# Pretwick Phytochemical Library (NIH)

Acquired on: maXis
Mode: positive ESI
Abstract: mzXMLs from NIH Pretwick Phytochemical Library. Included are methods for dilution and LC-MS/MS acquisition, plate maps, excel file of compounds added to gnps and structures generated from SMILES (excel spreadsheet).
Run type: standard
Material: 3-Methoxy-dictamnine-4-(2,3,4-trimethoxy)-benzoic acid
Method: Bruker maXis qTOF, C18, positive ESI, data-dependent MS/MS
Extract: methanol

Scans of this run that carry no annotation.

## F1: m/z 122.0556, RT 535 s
104.0479;20%  105.9506;20%  106.0652;68%  106.1064;6%  107.0721;100%  107.1323;10%  108.0784;24%  120.0840;23%

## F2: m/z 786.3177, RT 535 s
122.0960;35%  205.0853;34%  207.1025;41%  215.0713;24%  217.0847;30%  279.0873;100%  505.2747;33%  617.4050;53%  729.5178;44%  784.5722;25%

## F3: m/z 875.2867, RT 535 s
231.1008;39%  259.0949;100%  287.0881;60%  305.1008;57%  323.1152;88%  471.0941;47%  871.6040;53%  872.4188;38%  872.6351;72%  873.6055;66%

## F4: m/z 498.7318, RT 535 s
135.1251;40%  142.9867;43%  158.9642;100%  176.9786;44%  204.0964;43%  226.9401;42%  230.1203;48%  333.1850;41%  481.4356;42%  496.3314;53%

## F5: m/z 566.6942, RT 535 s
125.0548;28%  158.9684;40%  181.0467;55%  226.9532;100%  297.3379;30%  307.2342;26%  387.8975;33%  532.3318;26%  563.3722;99%  564.3758;47%

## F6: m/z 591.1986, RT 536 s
123.0832;41%  217.1595;41%  282.2652;32%  283.1989;33%  525.6897;33%  555.3661;36%  571.3753;36%  588.5416;50%  589.3829;68%  589.4213;100%

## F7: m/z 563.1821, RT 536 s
156.9911;40%  158.9606;64%  256.3046;33%  281.2876;36%  282.2846;46%  498.3553;38%  535.3762;33%  561.3444;49%  561.3942;100%  561.5274;43%

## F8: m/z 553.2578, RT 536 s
109.0630;27%  135.0117;29%  153.0565;26%  181.0507;43%  239.0577;26%  298.3437;66%  299.3513;33%  550.6318;100%  551.3116;25%  551.3578;29%

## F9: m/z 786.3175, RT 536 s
207.1012;45%  233.0776;39%  235.0968;36%  261.0733;39%  279.0872;100%  297.0978;51%  505.2719;35%  617.4006;38%  729.5251;55%  784.5609;29%

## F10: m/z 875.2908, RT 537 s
226.9520;76%  245.0858;100%  259.0994;58%  287.0887;83%  305.0981;79%  323.1146;58%  871.4219;37%  872.4277;65%  872.6310;43%  873.6405;41%

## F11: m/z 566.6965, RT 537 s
105.0306;31%  122.0966;29%  158.9655;45%  181.0446;31%  226.9501;100%  231.0025;27%  231.0599;32%  563.3686;54%  564.3844;59%  564.4215;27%

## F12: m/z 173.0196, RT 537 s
105.0714;46%  128.0571;36%  129.0726;38%  143.0770;48%  144.0709;100%  147.0972;38%  157.0907;41%  158.1026;45%  159.0922;47%  171.1154;49%

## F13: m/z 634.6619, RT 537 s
158.9630;89%  184.8943;21%  205.0127;26%  226.9510;100%  257.1461;20%  310.9218;29%  333.2863;22%  393.3016;21%  631.3395;23%  632.5452;22%

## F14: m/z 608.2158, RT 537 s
129.9914;50%  182.8917;50%  197.9660;49%  269.9956;61%  284.2479;49%  301.0279;100%  469.3325;91%  576.3641;54%  605.4354;49%  606.4111;50%

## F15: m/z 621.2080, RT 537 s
155.1113;58%  216.9258;68%  226.9608;46%  269.0905;45%  430.3044;49%  534.3076;47%  579.3759;57%  595.3754;53%  619.4025;100%  619.4442;94%

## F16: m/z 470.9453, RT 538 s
116.0540;36%  118.0489;16%  129.9865;13%  172.1158;100%  178.0655;15%  207.9755;13%  234.0341;13%  298.0412;14%  300.9172;19%  468.5089;15%

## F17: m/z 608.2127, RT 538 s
226.9474;49%  265.9542;81%  283.2688;55%  316.0578;41%  429.8747;42%  538.3864;41%  546.8520;44%  564.2744;51%  605.0792;47%  605.4206;100%

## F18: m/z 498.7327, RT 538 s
158.9633;100%  172.1321;25%  184.8888;26%  226.9492;65%  226.9816;31%  230.9388;32%  285.0166;21%  331.4066;29%  376.1992;22%  411.2153;26%

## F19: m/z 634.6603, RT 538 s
158.9638;43%  159.9598;16%  195.0542;14%  226.9517;100%  235.1315;17%  466.3102;14%  469.3364;14%  474.3384;16%  632.4529;20%  632.5818;16%

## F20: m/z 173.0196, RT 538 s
130.0625;56%  145.0757;81%  154.0719;52%  156.0770;50%  157.0906;46%  158.0741;57%  158.0908;57%  159.0932;92%  160.0992;100%  171.1049;56%

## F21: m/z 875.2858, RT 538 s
158.9653;45%  221.0826;49%  226.9543;100%  245.0859;40%  288.0931;45%  305.1028;55%  323.1104;56%  871.4344;51%  872.4255;64%  873.4149;56%

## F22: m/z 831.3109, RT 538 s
132.9886;57%  226.9565;83%  265.9549;59%  430.9194;60%  442.2974;60%  607.3384;93%  608.3413;81%  719.4807;100%  720.4716;59%  789.9138;64%

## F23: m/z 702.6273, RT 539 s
158.9643;39%  190.1213;26%  216.1279;15%  226.9511;100%  228.9578;16%  276.1555;28%  304.1505;22%  305.1718;17%  322.1584;37%  434.3002;24%

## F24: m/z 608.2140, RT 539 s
129.9885;75%  174.1250;81%  227.9450;84%  283.2589;100%  564.2764;78%  565.2469;88%  566.2514;86%  605.4247;89%  606.3968;80%  606.4284;73%

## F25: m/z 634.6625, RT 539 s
158.9648;63%  186.9838;21%  226.9492;100%  283.2552;35%  294.9533;21%  311.2935;34%  531.4034;24%  605.4203;21%  630.8087;21%  631.4515;26%

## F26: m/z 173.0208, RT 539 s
128.0636;57%  130.0579;48%  131.0737;91%  140.0717;68%  141.0580;57%  150.9723;61%  156.0744;100%  159.0398;63%  159.0979;62%  160.1015;74%

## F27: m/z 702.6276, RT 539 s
122.0964;29%  158.9625;81%  159.9673;32%  226.9506;100%  268.1377;31%  289.1406;19%  322.1620;38%  434.2832;29%  648.7450;20%  669.9517;33%

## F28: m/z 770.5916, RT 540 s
158.9644;24%  159.0799;24%  159.9622;12%  226.7806;15%  226.9507;100%  295.9420;14%  304.1538;12%  362.9192;18%  505.8733;13%  597.8151;12%

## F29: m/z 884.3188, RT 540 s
149.9811;47%  150.0932;46%  174.1092;45%  226.9499;72%  237.0672;60%  254.1577;45%  284.1703;66%  291.1170;46%  302.1727;100%  713.4714;48%

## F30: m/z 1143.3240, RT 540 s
157.9848;30%  158.9168;29%  226.9516;100%  352.8813;28%  375.9713;30%  389.1794;29%  430.9019;44%  447.9070;28%  470.3371;28%  648.3649;30%

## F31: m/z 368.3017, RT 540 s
105.0693;26%  107.9696;87%  109.1017;100%  224.8128;81%  225.9003;38%  282.2772;9%  312.8792;9%  324.2211;68%  324.3330;96%  325.1715;83%

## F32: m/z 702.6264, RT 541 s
158.9633;28%  190.1159;30%  226.9515;100%  294.9398;20%  304.1576;24%  362.9256;31%  408.2342;17%  434.3082;17%  669.4725;17%  669.9908;16%

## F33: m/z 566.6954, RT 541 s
109.1018;22%  158.9618;71%  187.0112;20%  226.9530;100%  361.8737;18%  373.1750;19%  534.3395;23%  563.3713;46%  563.4298;20%  564.3745;48%

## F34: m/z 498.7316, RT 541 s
158.9640;100%  168.9897;17%  226.9508;32%  231.0780;22%  249.1378;16%  250.8781;15%  310.3112;17%  464.2924;15%  467.2950;17%  496.3332;21%

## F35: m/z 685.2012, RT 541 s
158.9667;100%  221.0833;70%  255.2282;69%  324.9995;72%  356.2807;70%  513.8956;68%  577.3699;74%  621.4182;99%  682.9152;78%  683.4298;76%

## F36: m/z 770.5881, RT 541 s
147.0054;11%  158.9618;46%  205.0804;11%  226.9532;100%  261.1863;11%  294.9364;11%  362.9268;27%  430.9262;20%  445.1064;12%  669.4747;12%

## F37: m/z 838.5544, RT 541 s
158.9658;76%  177.0525;15%  226.9498;100%  294.9383;18%  295.0219;18%  313.9435;15%  362.9276;49%  364.1642;15%  430.9043;26%  459.3225;14%

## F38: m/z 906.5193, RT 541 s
158.9632;22%  226.9522;100%  237.1103;13%  302.1822;15%  331.1181;14%  362.9229;50%  430.9247;24%  431.9034;13%  606.8863;19%  635.8806;15%

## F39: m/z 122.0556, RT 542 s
106.0659;76%  107.0721;100%  120.0796;54%

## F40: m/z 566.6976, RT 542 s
105.0858;9%  133.9040;8%  158.9640;31%  226.9503;100%  226.9820;11%  493.3384;9%  499.3243;9%  502.3353;10%  563.3723;11%  564.3857;17%

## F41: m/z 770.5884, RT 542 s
152.0138;15%  158.9644;41%  221.8778;12%  226.9494;100%  265.9606;19%  279.0808;12%  294.9383;19%  298.8945;11%  362.9287;26%  498.9083;11%

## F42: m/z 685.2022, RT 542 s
134.9840;69%  207.0384;73%  211.0671;68%  225.0610;64%  226.9561;100%  299.0666;88%  348.8669;72%  386.8554;65%  561.3669;70%  682.5575;70%

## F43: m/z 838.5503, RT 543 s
158.9642;12%  159.9651;15%  226.9513;100%  275.0887;10%  362.9293;34%  420.8778;9%  430.9122;9%  649.4818;8%  708.8092;8%  838.5447;10%

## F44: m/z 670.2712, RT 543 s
158.9664;73%  192.0723;47%  226.9513;100%  247.1850;55%  283.2636;96%  311.2942;96%  558.3726;60%  667.5585;57%  668.4592;49%  668.5492;69%

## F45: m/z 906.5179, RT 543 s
158.9636;36%  226.9515;100%  301.2285;13%  308.0301;12%  362.9244;64%  385.1857;13%  430.9142;57%  566.8972;13%  741.4083;19%  849.6082;13%

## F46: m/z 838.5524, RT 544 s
158.9632;26%  173.0818;8%  204.0593;8%  226.9513;100%  268.9535;16%  362.9319;31%  364.9283;8%  430.9117;14%  491.1347;8%  802.5904;8%

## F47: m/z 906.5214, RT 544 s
158.9654;31%  197.1196;16%  226.9525;100%  243.9412;23%  359.7155;15%  362.9254;25%  430.9051;29%  435.4933;17%  447.8909;15%  903.6380;21%

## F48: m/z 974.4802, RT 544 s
158.9645;23%  226.9523;100%  226.9939;15%  362.9273;36%  363.9371;24%  430.9152;20%  498.9045;15%  699.8136;14%  970.6442;14%  972.6488;20%

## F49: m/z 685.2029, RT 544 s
132.9773;34%  149.0468;51%  158.9673;38%  199.1367;39%  207.0383;35%  221.0824;49%  225.0370;45%  226.9537;100%  297.2690;48%  341.0211;40%

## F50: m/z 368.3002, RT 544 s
109.1040;84%  111.1173;94%  121.1008;86%  137.1290;76%  190.8110;76%  233.7696;73%  245.1426;73%  285.2959;98%  325.3264;100%  356.1309;80%

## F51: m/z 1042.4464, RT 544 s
158.9654;35%  226.9513;100%  255.0759;22%  281.9341;23%  294.9276;41%  362.9259;66%  414.2565;26%  430.9121;69%  498.9012;46%  974.7014;25%

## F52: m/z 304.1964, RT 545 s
166.0403;26%  166.1839;29%  176.9519;34%  212.0014;29%  212.2357;100%  247.1252;25%  258.1044;29%  275.1445;26%  290.1639;25%  304.1992;40%

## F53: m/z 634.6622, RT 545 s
149.1099;12%  158.9653;71%  165.0825;11%  226.9520;100%  228.9500;11%  294.9321;15%  295.1040;11%  311.2953;11%  430.9090;11%  436.9686;10%

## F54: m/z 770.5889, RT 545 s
97.0654;11%  129.9912;9%  158.9678;40%  202.9547;11%  226.9509;100%  253.0264;9%  294.9360;20%  362.9266;22%  430.9156;20%  501.2468;9%

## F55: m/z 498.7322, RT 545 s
116.8755;18%  158.9629;100%  158.9948;17%  178.9218;20%  190.9373;16%  226.9531;58%  228.2038;20%  228.9560;19%  270.8596;16%  309.0225;21%

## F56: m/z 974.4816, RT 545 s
158.9641;24%  216.9246;15%  226.9510;100%  228.9681;12%  362.9300;13%  430.9161;52%  447.8948;11%  498.9257;19%  702.8632;14%  801.5302;12%

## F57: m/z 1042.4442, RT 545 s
158.9618;14%  216.9246;16%  226.9529;100%  228.9500;12%  294.9377;13%  362.9249;29%  430.9120;54%  446.8803;13%  498.8996;22%  566.8981;21%

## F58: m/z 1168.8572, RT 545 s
129.9869;34%  158.9654;76%  217.9224;33%  226.9500;100%  362.9167;50%  420.8913;56%  622.9360;34%  655.2557;35%  742.8984;34%  1167.2720;56%

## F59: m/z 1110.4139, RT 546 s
158.9691;42%  226.9493;100%  227.9573;18%  339.1655;17%  362.9253;72%  363.9224;18%  430.9157;46%  498.9055;29%  566.8913;28%  703.3768;18%

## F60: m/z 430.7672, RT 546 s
158.9634;100%  162.0154;23%  184.8834;19%  226.9477;41%  252.8838;25%  298.8492;17%  311.2906;87%  312.2944;41%  345.1772;17%  382.6696;12%

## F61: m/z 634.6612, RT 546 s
153.0754;8%  158.9658;33%  193.0884;9%  226.9512;100%  294.2087;8%  362.9518;9%  477.3167;8%  605.3475;8%  612.6954;9%  632.5747;10%

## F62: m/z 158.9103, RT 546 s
95.9431;47%  131.0585;30%  133.0759;37%  143.0708;34%  144.0833;40%  145.0843;100%  146.0847;63%  147.0536;38%

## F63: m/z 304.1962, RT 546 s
155.8520;3%  200.0277;18%  212.0741;15%  212.1756;24%  212.2372;100%  213.2380;29%  214.2413;14%  215.1342;29%  223.0616;16%  290.1705;17%

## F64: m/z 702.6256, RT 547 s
130.9287;11%  156.9584;10%  158.9658;72%  226.9505;100%  228.9631;10%  294.9345;16%  305.1057;11%  362.9258;12%  371.1553;15%  430.9128;12%

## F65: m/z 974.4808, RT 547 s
226.9518;100%  227.9571;10%  294.9341;11%  316.3248;11%  362.9275;29%  363.9290;10%  430.9125;37%  498.8941;23%  566.8766;15%  861.5816;11%

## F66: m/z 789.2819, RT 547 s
158.9650;71%  226.9481;83%  244.9398;34%  270.9741;49%  279.0847;100%  362.9307;47%  498.9099;40%  565.3055;39%  617.3874;33%  786.5726;42%

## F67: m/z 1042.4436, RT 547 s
226.9508;100%  233.2462;24%  362.9274;52%  383.4253;17%  430.9126;63%  442.2513;19%  498.9032;27%  500.8945;24%  556.3785;17%  566.8730;27%

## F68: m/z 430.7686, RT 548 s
158.9636;78%  185.1516;28%  203.0540;22%  242.1787;20%  309.2816;27%  311.2907;100%  312.3048;43%  313.2929;22%  340.1890;27%  428.3085;22%

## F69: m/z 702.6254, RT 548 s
120.0599;9%  132.9911;7%  156.0125;8%  158.9641;70%  226.9514;100%  294.9435;9%  362.9230;29%  430.9223;12%  533.4937;10%  670.3636;8%

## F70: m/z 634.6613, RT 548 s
158.9640;64%  207.7921;9%  226.9516;100%  240.9764;11%  298.9183;11%  362.9766;12%  539.5606;9%  584.3594;9%  618.7706;9%  632.4853;10%

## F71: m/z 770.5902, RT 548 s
158.9651;33%  191.8488;7%  226.9522;100%  227.9538;10%  294.9355;11%  295.9664;7%  343.1063;8%  362.9276;29%  430.9134;7%  498.8952;8%

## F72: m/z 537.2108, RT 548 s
129.9877;87%  158.9697;100%  158.9973;77%  252.8778;75%  255.1617;87%  282.8537;79%  312.8375;75%  315.3418;87%  411.3166;77%  462.8102;77%

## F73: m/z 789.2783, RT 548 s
158.9610;60%  187.0739;37%  226.9491;63%  261.0770;55%  262.0815;58%  279.0837;100%  294.9401;46%  362.9286;42%  729.5287;42%  787.4776;41%

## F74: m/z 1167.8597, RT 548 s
158.9634;69%  198.9625;44%  226.9538;100%  242.9257;47%  268.9469;45%  404.9076;44%  427.8926;46%  499.9200;49%  567.8881;49%  770.8305;49%

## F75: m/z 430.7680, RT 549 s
109.0999;29%  125.1326;24%  158.9660;100%  226.9541;30%  231.9868;27%  236.7674;28%  252.8779;26%  311.2951;65%  312.3062;28%  313.2953;26%

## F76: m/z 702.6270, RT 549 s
133.1036;12%  158.9639;88%  220.1288;11%  226.8533;12%  226.9520;100%  274.2310;12%  294.9428;17%  362.9303;13%  669.5012;12%  699.9453;14%

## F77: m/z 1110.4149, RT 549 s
226.9520;100%  345.1518;18%  362.9262;24%  376.3734;17%  430.9154;23%  466.2291;16%  537.9162;16%  566.8922;43%  634.8584;23%  896.8245;27%

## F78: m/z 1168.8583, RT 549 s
146.1742;38%  226.9518;61%  352.9230;43%  430.9156;75%  431.9204;37%  493.1260;42%  499.9068;37%  556.8535;100%  776.7570;38%  1167.2358;35%

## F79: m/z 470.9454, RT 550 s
99.0660;35%  116.0503;48%  122.9911;37%  134.1320;37%  172.1142;100%  174.1095;33%  193.8333;48%  210.1514;37%  286.0562;47%  469.3716;34%

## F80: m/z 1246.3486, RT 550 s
176.0398;26%  226.9507;100%  242.9320;26%  294.9404;30%  362.9255;46%  430.9181;41%  446.9017;51%  499.8935;26%  566.8961;56%  1100.7363;26%

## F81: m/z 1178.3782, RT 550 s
145.9649;39%  158.9642;51%  226.9545;100%  227.9541;41%  335.3061;44%  362.9292;61%  430.9149;60%  568.9085;39%  634.8716;57%  770.3033;42%

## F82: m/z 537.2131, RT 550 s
129.9910;100%  175.9682;46%  194.1157;52%  221.9719;54%  243.9470;55%  268.8519;53%  434.8780;54%  513.2909;47%  513.6141;51%  530.2249;51%

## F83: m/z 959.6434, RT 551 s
158.9645;42%  174.9360;42%  213.0665;43%  226.9443;100%  364.9125;42%  430.9200;53%  551.1421;42%  579.1022;48%  612.4637;42%  634.8928;42%

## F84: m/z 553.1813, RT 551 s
135.9752;49%  197.9725;46%  210.0937;43%  226.9515;75%  298.3436;46%  550.5442;50%  550.6215;65%  551.3633;43%  551.4089;43%  551.6348;100%

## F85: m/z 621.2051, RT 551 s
226.9527;92%  265.0375;67%  311.3115;58%  353.8541;52%  434.7909;52%  554.8677;57%  597.3237;55%  599.0323;62%  618.3441;57%  619.4110;100%

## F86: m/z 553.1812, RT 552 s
129.9899;46%  145.9552;39%  226.9637;43%  298.3471;47%  299.3537;76%  369.2025;38%  528.6317;45%  550.6254;58%  550.6783;42%  551.6440;100%

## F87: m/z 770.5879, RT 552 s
158.9677;59%  216.9363;31%  226.9521;100%  257.0981;25%  261.0802;24%  294.9382;48%  304.9216;24%  342.2697;26%  362.9285;23%  432.8470;29%

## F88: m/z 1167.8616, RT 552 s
108.9480;32%  226.9536;100%  242.9318;66%  310.9111;26%  362.9271;24%  430.9131;30%  480.1648;27%  590.0790;24%  1151.6132;24%  1165.2561;26%

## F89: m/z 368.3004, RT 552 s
95.0854;48%  240.2682;44%  268.2784;44%  282.2747;42%  295.0971;58%  297.9760;56%  323.2724;65%  324.3301;100%  325.3261;41%  347.0213;56%

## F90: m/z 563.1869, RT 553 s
97.9656;63%  101.0628;78%  158.9671;68%  169.0233;75%  226.9446;100%  289.9062;64%  314.8470;73%  533.3693;66%  560.3009;66%  561.3925;78%

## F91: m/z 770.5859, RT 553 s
130.9857;39%  158.9608;74%  162.9847;51%  224.9473;46%  226.9517;100%  240.9042;39%  294.9434;44%  362.9279;92%  736.9324;42%  767.9625;39%

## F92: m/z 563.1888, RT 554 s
158.9635;40%  226.9494;100%  231.7442;32%  244.9898;38%  281.2904;40%  282.2782;39%  354.3188;33%  424.3018;54%  444.2840;38%  561.4019;35%

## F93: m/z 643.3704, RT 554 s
121.0122;100%  172.1114;52%  242.9225;54%  247.1909;51%  283.2555;76%  306.9025;56%  312.3095;48%  372.8139;58%  472.7925;47%  600.6562;53%

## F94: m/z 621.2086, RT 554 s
161.9750;80%  180.9241;96%  180.9455;100%  242.9133;89%  310.3044;98%  311.2798;91%  451.1526;84%  456.1462;98%  520.2318;96%  521.7673;84%

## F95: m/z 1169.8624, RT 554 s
226.9552;100%  242.9225;48%  294.9536;45%  301.8883;40%  324.8669;46%  371.0674;46%  439.1348;47%  518.9479;59%  802.0206;51%  899.2991;41%

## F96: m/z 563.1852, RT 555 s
158.9620;100%  219.1786;83%  223.1240;58%  226.9538;58%  335.1999;71%  402.1764;62%  435.2808;86%  542.6332;85%  543.6406;98%  561.3960;62%

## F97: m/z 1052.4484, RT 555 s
129.0544;16%  158.9632;25%  159.9623;20%  226.9556;30%  239.1280;19%  242.9226;16%  386.2755;17%  537.3994;100%  538.3920;28%  539.4050;25%

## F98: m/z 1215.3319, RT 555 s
106.9484;44%  158.9627;87%  226.9490;100%  242.9223;37%  383.0201;38%  397.2424;42%  507.4459;35%  576.7817;43%  688.5907;36%  701.4932;35%

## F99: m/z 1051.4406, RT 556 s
168.9741;22%  310.9146;17%  369.2139;19%  537.3942;100%  537.4583;18%  537.4733;17%  538.4009;21%  722.8497;16%  779.7271;18%  1005.1887;17%

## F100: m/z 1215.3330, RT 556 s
296.8502;90%  365.1447;79%  397.1671;77%  470.1518;81%  474.3211;100%  480.0077;75%  604.7847;63%  739.5710;71%  770.4128;67%  886.7787;94%

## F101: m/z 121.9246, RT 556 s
106.0641;100%  107.0761;38%  108.0783;27%  120.0816;13%

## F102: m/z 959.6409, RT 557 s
128.9483;40%  135.0322;37%  216.9301;42%  226.9477;100%  273.8981;36%  423.7405;34%  436.7567;34%  498.8882;38%  529.4881;30%  826.6181;40%

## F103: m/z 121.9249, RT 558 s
95.7347;28%  106.0715;33%  107.0707;100%

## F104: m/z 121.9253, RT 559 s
106.0632;100%  107.0751;75%

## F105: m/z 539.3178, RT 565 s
304.8173;71%  327.8041;100%  360.8181;76%  372.9597;71%  377.9113;86%  389.8120;92%  393.3132;83%  469.2546;81%  488.6716;79%  489.2305;75%

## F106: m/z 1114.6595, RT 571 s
176.0025;15%  179.0068;14%  194.0350;100%  194.0667;15%  195.0396;26%  196.0343;43%  761.0442;13%  802.2844;12%  888.0114;12%  1103.8796;19%

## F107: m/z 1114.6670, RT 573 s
101.9048;8%  125.9776;7%  145.0814;8%  194.0348;100%  195.0347;14%  196.0333;24%  204.0305;11%  603.6544;8%  856.9258;7%  972.2719;8%

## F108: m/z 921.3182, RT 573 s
240.0922;27%  250.9095;31%  321.9295;33%  433.9384;31%  545.9429;46%  657.9584;29%  677.9773;60%  678.9556;32%  789.9935;100%  790.9911;29%

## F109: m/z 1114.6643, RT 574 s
144.0115;12%  176.0284;14%  194.0348;100%  195.0351;18%  196.0328;89%  197.0367;10%  204.0390;10%  211.9929;9%  450.1212;9%  626.4673;11%

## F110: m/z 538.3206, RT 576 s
143.9686;69%  248.9996;70%  315.8577;72%  322.3639;92%  339.9317;67%  371.2819;69%  375.3311;78%  423.7236;77%  433.7085;100%  453.7855;77%

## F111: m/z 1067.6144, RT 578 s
146.9715;48%  164.9819;53%  166.9785;42%  174.9769;100%  558.3094;74%  616.6921;45%  665.9462;42%  677.9774;45%  695.7537;43%  778.8766;46%

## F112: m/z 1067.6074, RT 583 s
107.9655;63%  108.9563;76%  121.9686;68%  132.9607;71%  147.9576;73%  162.9591;69%  164.9805;76%  166.9878;56%  176.9770;100%  690.2838;54%

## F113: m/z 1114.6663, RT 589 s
158.9708;9%  162.9922;9%  194.0350;100%  195.0445;10%  196.0313;26%  196.0618;8%  198.0314;7%  198.1211;11%  204.0284;9%  674.5775;9%

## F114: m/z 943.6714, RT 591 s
128.8556;73%  364.9319;63%  369.0574;90%  399.4513;100%  633.3613;88%  638.6366;67%  718.5703;75%  742.2314;86%  807.2031;75%  809.8063;75%

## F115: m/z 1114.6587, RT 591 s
194.0349;100%  195.0359;22%  195.1044;12%  196.0313;39%  283.0277;11%  580.7564;13%  803.4866;14%  892.5257;12%  959.7956;11%  1092.2603;14%

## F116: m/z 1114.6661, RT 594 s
171.8972;20%  192.0175;18%  194.0335;68%  195.0319;14%  196.0307;100%  649.6984;13%  675.7199;14%  694.6412;18%  754.9183;16%  902.5958;16%

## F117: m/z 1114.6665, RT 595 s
174.0041;16%  176.0262;14%  194.0344;100%  196.0302;32%  196.0615;12%  212.0015;28%  257.2000;17%  828.0762;12%  842.8781;13%  863.1531;12%

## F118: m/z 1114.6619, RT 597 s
115.0023;24%  165.0030;24%  178.0202;23%  192.0194;31%  194.0336;100%  196.0331;65%  198.1012;27%  661.7506;22%  736.0023;25%  936.0984;26%

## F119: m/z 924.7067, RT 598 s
433.9424;3%  453.9532;4%  545.9274;4%  565.9641;6%  677.9724;7%  678.9553;3%  789.9919;11%  921.8269;3%  922.0103;100%  923.0029;39%
